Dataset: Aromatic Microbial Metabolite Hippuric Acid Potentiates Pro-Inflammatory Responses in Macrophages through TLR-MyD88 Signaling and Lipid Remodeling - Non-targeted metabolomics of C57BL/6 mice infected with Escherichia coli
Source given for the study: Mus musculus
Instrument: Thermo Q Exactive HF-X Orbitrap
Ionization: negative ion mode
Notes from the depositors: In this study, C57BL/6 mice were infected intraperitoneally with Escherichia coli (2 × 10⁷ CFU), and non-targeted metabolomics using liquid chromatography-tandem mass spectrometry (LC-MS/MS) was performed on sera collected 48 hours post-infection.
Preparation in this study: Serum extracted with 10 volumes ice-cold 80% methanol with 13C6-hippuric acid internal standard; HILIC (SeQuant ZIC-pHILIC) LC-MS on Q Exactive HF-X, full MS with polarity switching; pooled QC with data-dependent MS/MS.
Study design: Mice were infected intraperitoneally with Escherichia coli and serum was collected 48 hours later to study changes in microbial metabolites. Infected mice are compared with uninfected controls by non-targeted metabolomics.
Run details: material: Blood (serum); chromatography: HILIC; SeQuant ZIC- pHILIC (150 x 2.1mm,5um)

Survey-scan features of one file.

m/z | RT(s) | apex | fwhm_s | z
170.997 | 334 | 9.3e5 | 6 | -
166.994 | 334 | 9.1e5 | 32 | -
235.954 | 334 | 2.4e5 | 102 | -
73.029 | 335 | 3.8e6 | 20 | -
348.064 | 335 | 4.3e5 | 24 | 1
199.170 | 337 | 1.2e6 | 12 | -
172.958 | 337 | 1.2e6 | 14 | -
76.970 | 337 | 1.0e6 | 17 | -
129.092 | 338 | 3.4e6 | 7 | -
171.139 | 338 | 2.9e6 | 14 | -
85.029 | 339 | 9.3e5 | 16 | 1
167.054 | 340 | 1.2e5 | 113 | -
87.045 | 343 | 5.3e6 | 17 | -
95.980 | 343 | 8.2e5 | 9 | -
102.056 | 343 | 7.1e5 | 24 | -
96.985 | 343 | 1.8e5 | 214 | -
73.029 | 344 | 3.6e6 | 15 | -
392.032 | 344 | 1.4e5 | 103 | -
129.092 | 345 | 3.6e6 | 11 | -
235.082 | 345 | 9.2e4 | 40 | -
78.919 | 346 | 9.5e5 | 7 | -
166.052 | 346 | 3.2e5 | 5 | -
93.001 | 347 | 1.1e6 | 10 | -
172.958 | 348 | 1.5e6 | 11 | -
79.957 | 348 | 1.1e5 | 11 | -
75.009 | 351 | 1.8e6 | 9 | -
93.001 | 352 | 1.1e6 | 5 | -
95.980 | 352 | 8.9e5 | 9 | -
79.957 | 352 | 9.7e4 | 5 | -
84.009 | 353 | 1.5e6 | 28 | -
169.849 | 353 | 1.6e5 | 31 | -
147.030 | 353 | 1.3e5 | 27 | -
87.045 | 354 | 5.2e6 | 10 | -
115.040 | 354 | 1.0e6 | 31 | -
96.977 | 354 | 6.0e5 | 26 | -
73.029 | 355 | 3.7e6 | 16 | -
129.092 | 355 | 3.4e6 | 16 | -
137.104 | 355 | 1.5e6 | 6 | -
169.098 | 355 | 1.3e6 | 111 | -
199.170 | 355 | 1.2e6 | 12 | -
78.919 | 356 | 1.8e6 | 10 | -
140.919 | 356 | 6.2e5 | 24 | -
203.111 | 356 | 1.2e5 | 8 | -
121.029 | 357 | 5.1e6 | 6 | -
170.997 | 358 | 9.2e5 | 7 | -
163.113 | 358 | 8.3e5 | 57 | -
134.049 | 358 | 1.1e5 | 10 | -
80.917 | 360 | 2.3e6 | 23 | -
142.917 | 360 | 6.9e5 | 25 | -
256.879 | 360 | 1.3e5 | 27 | -
78.919 | 361 | 1.9e6 | 18 | -
167.851 | 361 | 1.1e5 | 31 | -
137.104 | 362 | 5.3e6 | 7 | -
199.170 | 362 | 1.1e6 | 9 | -
96.977 | 362 | 6.1e5 | 24 | -
255.882 | 362 | 1.8e5 | 32 | -
292.005 | 362 | 1.4e5 | 19 | -
171.139 | 363 | 2.6e6 | 8 | -
252.884 | 363 | 1.9e6 | 31 | -
254.882 | 363 | 1.9e6 | 32 | -
89.024 | 363 | 1.7e6 | 8 | -
76.970 | 363 | 9.5e5 | 24 | -
290.007 | 363 | 1.4e5 | 24 | -
379.057 | 363 | 1.3e5 | 40 | -
87.045 | 364 | 4.8e6 | 9 | -
84.009 | 364 | 1.5e6 | 8 | -
332.859 | 364 | 4.5e5 | 33 | 1
330.861 | 364 | 4.4e5 | 31 | -
253.884 | 364 | 1.8e5 | 28 | -
121.029 | 365 | 5.3e6 | 11 | -
147.030 | 365 | 1.4e5 | 17 | -
172.958 | 366 | 1.7e6 | 18 | -
355.098 | 368 | 1.6e5 | 62 | -
136.101 | 369 | 2.6e5 | 33 | -
144.975 | 369 | 1.9e5 | 70 | -
89.024 | 371 | 1.6e6 | 29 | -
84.009 | 371 | 1.5e6 | 19 | -
166.994 | 371 | 9.2e5 | 16 | -
129.092 | 372 | 3.2e6 | 7 | -
112.986 | 372 | 1.9e6 | 7 | -
255.233 | 373 | 2.4e6 | 55 | -
85.029 | 373 | 6.6e5 | 5 | -
73.029 | 375 | 3.3e6 | 12 | -
95.980 | 375 | 1.0e6 | 25 | -
76.970 | 375 | 9.0e5 | 6 | -
206.047 | 375 | 2.7e5 | 109 | -
100.986 | 377 | 2.9e5 | 212 | -
121.029 | 379 | 5.3e6 | 11 | -
358.880 | 379 | 1.4e5 | 34 | -
170.997 | 380 | 1.1e6 | 16 | -
377.142 | 380 | 3.1e5 | 198 | 1
470.009 | 380 | 2.6e5 | 103 | -
87.045 | 381 | 4.9e6 | 25 | -
102.056 | 381 | 8.1e5 | 15 | -
411.090 | 381 | 2.7e5 | 45 | -
343.063 | 381 | 2.6e5 | 25 | -
414.876 | 381 | 2.4e5 | 24 | -
298.913 | 381 | 2.0e5 | 104 | -
79.957 | 381 | 1.0e5 | 27 | -
172.958 | 382 | 3.0e6 | 23 | -
178.903 | 382 | 1.3e5 | 187 | -
311.070 | 383 | 3.2e5 | 23 | -
173.957 | 383 | 2.8e5 | 27 | -
252.924 | 383 | 1.3e5 | 43 | -
154.947 | 385 | 4.8e5 | 24 | -
74.991 | 385 | 3.1e5 | 15 | -
474.843 | 385 | 2.7e5 | 23 | 1
174.955 | 385 | 1.6e5 | 23 | -
194.940 | 385 | 1.1e5 | 29 | -
125.900 | 385 | 9.8e4 | 27 | -
210.932 | 386 | 4.9e5 | 5 | -
123.902 | 386 | 2.9e5 | 22 | -
279.233 | 386 | 2.5e5 | 6 | -
76.970 | 387 | 1.1e6 | 20 | -
272.883 | 387 | 3.0e5 | 75 | -
147.030 | 387 | 1.8e5 | 11 | -
196.065 | 387 | 1.8e5 | 5 | -
73.029 | 388 | 3.2e6 | 11 | -
129.092 | 388 | 3.1e6 | 40 | -
96.970 | 390 | 5.2e6 | 6 | -
85.029 | 391 | 6.5e5 | 46 | -
98.967 | 392 | 3.1e6 | 5 | -
84.009 | 392 | 1.5e6 | 11 | -
93.001 | 392 | 1.0e6 | 87 | -
224.013 | 392 | 2.1e5 | 15 | -
195.906 | 392 | 1.6e5 | 87 | -
75.009 | 395 | 1.5e6 | 21 | -
115.040 | 397 | 9.1e5 | 21 | -
73.029 | 398 | 3.1e6 | 9 | -
196.065 | 398 | 1.1e6 | 9 | -
89.024 | 399 | 1.4e6 | 10 | -
170.997 | 399 | 1.2e6 | 18 | 1
140.072 | 399 | 2.4e5 | 83 | -
96.960 | 399 | 1.3e5 | 50 | -
121.029 | 400 | 4.8e6 | 8 | -
171.139 | 400 | 2.1e6 | 70 | -
134.895 | 400 | 1.3e6 | 9 | -
209.934 | 400 | 1.3e6 | 10 | -
166.994 | 400 | 9.2e5 | 81 | -
166.051 | 400 | 2.8e5 | 9 | -
200.041 | 400 | 1.7e5 | 18 | -
96.922 | 400 | 1.0e5 | 8 | -
137.987 | 401 | 4.8e5 | 66 | -
215.056 | 401 | 1.4e5 | 44 | -
208.928 | 401 | 1.1e5 | 15 | -
394.857 | 401 | 1.1e5 | 20 | -
153.054 | 401 | 9.5e4 | 24 | -
373.003 | 403 | 3.2e5 | 19 | -
79.957 | 403 | 1.1e5 | 10 | -
199.038 | 404 | 3.6e6 | 21 | -
170.997 | 404 | 1.3e6 | 21 | -
154.037 | 404 | 8.6e5 | 33 | -
184.061 | 404 | 1.5e5 | 44 | -
156.946 | 404 | 1.4e5 | 33 | -
328.023 | 404 | 1.3e5 | 16 | -
169.834 | 404 | 1.0e5 | 11 | -
370.868 | 404 | 9.4e4 | 29 | -
154.058 | 405 | 2.5e6 | 15 | -
84.009 | 405 | 1.5e6 | 9 | -
380.989 | 405 | 2.8e5 | 15 | -
139.007 | 405 | 2.2e5 | 7 | -
450.980 | 405 | 1.2e5 | 20 | -
303.011 | 405 | 1.1e5 | 16 | -
87.045 | 406 | 4.6e6 | 25 | -
208.939 | 406 | 1.3e5 | 7 | -
156.053 | 406 | 1.1e5 | 16 | -
196.065 | 407 | 1.7e6 | 9 | -
132.954 | 407 | 9.3e5 | 9 | -
102.056 | 407 | 7.5e5 | 53 | -
95.976 | 407 | 1.9e5 | 42 | -
136.863 | 407 | 1.3e5 | 17 | -
216.088 | 407 | 1.2e5 | 34 | -
172.036 | 407 | 9.8e4 | 24 | -
96.977 | 408 | 5.9e5 | 8 | -
128.035 | 408 | 3.3e5 | 179 | -
208.928 | 409 | 1.6e5 | 33 | -
229.072 | 409 | 9.9e4 | 38 | -
101.061 | 411 | 5.4e6 | 12 | -
174.957 | 411 | 5.6e5 | 38 | -
127.026 | 411 | 1.0e5 | 32 | -
189.096 | 411 | 9.6e4 | 32 | -
232.925 | 412 | 2.3e6 | 17 | -
209.934 | 412 | 2.1e6 | 11 | -
178.054 | 412 | 4.0e5 | 12 | -
244.119 | 412 | 2.4e5 | 55 | -
189.077 | 412 | 2.4e5 | 51 | -
190.034 | 412 | 1.8e5 | 20 | -
92.928 | 413 | 1.8e6 | 14 | -
76.970 | 413 | 8.8e5 | 10 | -
270.898 | 413 | 1.5e5 | 33 | -
131.957 | 413 | 1.4e5 | 36 | -
73.029 | 414 | 2.8e6 | 9 | -
96.962 | 414 | 1.6e5 | 18 | -
89.024 | 415 | 1.4e6 | 32 | -
132.954 | 415 | 1.2e6 | 34 | -
268.901 | 415 | 3.9e5 | 28 | -
273.101 | 416 | 3.1e5 | 33 | -
130.957 | 417 | 3.3e6 | 19 | -
75.009 | 417 | 1.3e6 | 34 | -
275.098 | 417 | 1.4e5 | 29 | -
